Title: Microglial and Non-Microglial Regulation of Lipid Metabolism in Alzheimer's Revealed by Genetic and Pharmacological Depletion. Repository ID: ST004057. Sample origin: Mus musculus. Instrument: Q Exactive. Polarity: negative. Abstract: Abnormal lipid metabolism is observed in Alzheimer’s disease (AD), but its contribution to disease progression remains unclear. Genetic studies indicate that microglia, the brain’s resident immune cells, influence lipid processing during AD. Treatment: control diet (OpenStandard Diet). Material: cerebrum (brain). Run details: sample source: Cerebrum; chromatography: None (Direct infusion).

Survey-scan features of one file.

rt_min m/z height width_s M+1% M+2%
2.11 681.958 1.4e4 5 - -
2.12 784.483 1.5e4 8 - -
2.14 706.937 9.1e3 6 - -
2.14 978.886 2.2e4 5 - -
2.14 861.943 1.9e4 9 - -
2.14 744.951 1.7e4 19 - -
2.14 967.418 1.7e4 4 - -
2.14 982.841 1.7e4 5 - -
2.14 887.476 1.6e4 4 - -
2.14 972.915 1.6e4 8 - -
2.14 795.900 1.3e4 3 - -
2.18 725.490 1.0e4 3 - -
2.19 962.970 2.9e4 2 - -
2.19 893.931 1.9e4 8 - -
2.19 784.432 1.6e4 10 - -
2.19 735.441 1.5e4 12 - -
2.19 850.550 1.4e4 4 - -
2.19 777.439 1.2e4 6 - -
2.21 871.947 1.1e4 5 - -
2.23 777.561 1.6e4 30 - -
2.23 692.444 1.2e4 5 - -
2.24 812.540 2.8e4 3 - -
2.24 700.525 2.7e4 3 - -
2.24 805.519 1.9e4 5 51 -
2.24 841.531 1.5e4 8 - -
2.24 892.642 1.3e4 2 - -
2.24 794.566 1.3e4 10 - -
2.24 861.593 1.3e4 9 - -
2.24 858.468 1.3e4 4 - -
2.24 961.935 1.2e4 6 - -
2.24 632.327 1.1e4 7 - -
2.24 779.401 9.7e3 4 - -
2.25 944.884 1.9e4 7 - -
2.25 701.943 1.5e4 5 - -
2.25 844.890 1.3e4 9 - -
2.25 772.985 1.2e4 6 - -
2.25 875.428 1.2e4 4 - -
2.25 741.379 1.2e4 6 - -
2.25 796.510 1.0e4 9 - -
2.26 940.827 1.3e4 23 - -
2.28 943.927 1.1e4 7 - -
2.28 842.947 1.0e4 8 - -
2.28 801.432 2.4e4 6 - -
2.28 868.430 2.1e4 9 - -
2.28 575.954 1.7e4 12 - -
2.28 657.532 1.4e4 16 - -
2.28 757.936 1.3e4 6 - -
2.28 745.903 1.2e4 7 - -
2.28 796.985 1.2e4 5 - -
2.28 594.961 1.2e4 3 - -
2.28 818.529 1.2e4 4 - -
2.28 575.442 1.2e4 14 - -
2.28 559.471 1.1e4 11 - -
2.33 776.556 3.0e4 3 - -
2.33 976.781 2.9e4 3 - -
2.33 669.456 2.8e4 2 - -
2.33 710.372 2.8e4 3 - -
2.33 581.432 2.8e4 5 - -
2.33 797.529 2.8e4 2 76 -
2.33 716.521 2.8e4 3 - -
2.33 738.958 2.8e4 2 - -
2.33 754.573 2.8e4 6 - -
2.33 812.578 2.8e4 2 - -
2.33 748.985 2.7e4 2 - -
2.33 907.924 2.6e4 4 - -
2.33 595.913 2.6e4 2 - -
2.33 844.605 2.5e4 3 - -
2.33 574.313 2.5e4 7 - -
2.33 661.544 2.5e4 3 - -
2.33 954.839 2.5e4 6 - -
2.33 768.954 2.5e4 8 - -
2.33 643.553 2.4e4 3 - -
2.33 681.471 2.4e4 7 - -
2.33 760.985 2.4e4 2 - -
2.33 747.977 2.4e4 5 - -
2.33 830.531 2.3e4 3 - -
2.33 792.543 2.3e4 8 - -
2.33 978.885 2.3e4 4 - -
2.33 560.953 2.2e4 11 - -
2.33 927.933 2.2e4 8 - -
2.33 836.575 2.0e4 5 - -
2.33 893.534 2.0e4 14 - -
2.33 700.498 2.0e4 3 - -
2.33 852.573 1.9e4 4 - -
2.33 892.614 1.9e4 5 - -
2.33 601.320 1.9e4 8 - -
2.33 918.944 1.9e4 4 - -
2.33 854.669 1.9e4 4 - -
2.33 765.524 1.8e4 6 - -
2.33 803.561 1.8e4 4 - -
2.33 746.486 1.8e4 2 - -
2.33 846.526 1.8e4 5 - -
2.33 960.424 1.8e4 2 - -
2.33 721.518 1.7e4 2 - -
2.33 854.495 1.6e4 5 - -
2.33 578.912 1.6e4 9 - -
2.33 806.529 1.6e4 10 - -
2.33 664.346 1.5e4 3 - -
2.33 701.943 1.5e4 6 - -
2.33 759.535 1.5e4 4 - -
